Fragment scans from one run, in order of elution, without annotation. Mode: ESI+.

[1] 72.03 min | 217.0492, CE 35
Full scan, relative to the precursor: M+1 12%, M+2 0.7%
strong (>30%): 202.0048
medium (5-30%): 173.0064

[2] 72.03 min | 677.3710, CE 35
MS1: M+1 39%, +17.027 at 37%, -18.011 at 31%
strong (>30%): 659.3419
medium (5-30%): 289.0663 467.3205 515.4056 524.9441 538.4984 602.0485 615.7949 631.9223 634.1216 641.6884 645.4941 650.3438 654.9658

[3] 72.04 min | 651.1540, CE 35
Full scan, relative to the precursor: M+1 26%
strong (>30%): 271.0826 519.1718
medium (5-30%): 565.1465
weak (<5%): 433.0984

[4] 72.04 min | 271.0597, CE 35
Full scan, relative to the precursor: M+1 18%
strong (>30%): 152.9623 229.2128 253.2527
medium (5-30%): 119.0506 144.9960 155.0380 157.1173 163.0717 187.0864 193.1385 203.1267 225.1873 230.0085 243.0925

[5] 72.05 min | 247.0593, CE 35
strong (>30%): 232.0327

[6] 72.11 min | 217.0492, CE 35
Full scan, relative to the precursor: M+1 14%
strong (>30%): 201.9975
medium (5-30%): 172.9870
weak (<5%): 188.9845

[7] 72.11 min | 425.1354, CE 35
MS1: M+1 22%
strong (>30%): 406.2862 407.2680
medium (5-30%): 222.2322 279.1578 290.2564 323.0824 331.3684 332.8611 350.8995 365.3440 370.9611 379.1516 384.0858 388.7390

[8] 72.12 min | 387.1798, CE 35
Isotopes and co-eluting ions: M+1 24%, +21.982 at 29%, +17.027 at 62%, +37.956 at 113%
strong (>30%): 127.0104 201.0249 262.9927 265.1147 281.0515
medium (5-30%): 119.0134 136.9552 145.0206 233.1357 245.0887 327.1355 368.4248 369.2280
weak (<5%): 223.1730

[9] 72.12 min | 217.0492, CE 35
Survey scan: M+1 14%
strong (>30%): 202.0222 202.9819
medium (5-30%): 172.9916 174.0779

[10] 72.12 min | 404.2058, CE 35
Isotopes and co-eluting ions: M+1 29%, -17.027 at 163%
strong (>30%): 387.0433

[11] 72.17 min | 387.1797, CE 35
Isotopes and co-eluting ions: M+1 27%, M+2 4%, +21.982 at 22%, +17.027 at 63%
strong (>30%): 118.9967 127.0382 201.0927 263.0265 265.1483 281.1177
medium (5-30%): 136.9792 144.9918 203.1043 233.0558 244.9860 369.1370
weak (<5%): 184.9941 326.2782

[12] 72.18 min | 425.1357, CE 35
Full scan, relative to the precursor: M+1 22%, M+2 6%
strong (>30%): 406.3030 407.2589
medium (5-30%): 217.2147 276.8855 289.3138 290.2336 297.3157 351.2909 379.2260 381.3332 388.4407 395.1001 409.1789 413.1847

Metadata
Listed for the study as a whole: Petroselinum crispum, blank sample
MS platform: LTQ-FT (Thermo Fisher Scientific)
This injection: tissue: shoot; treatment: cultivation shelf grown, 34S labeled; organism: Petroselinum crispum
Dataset: LC-MS analysis of parsley
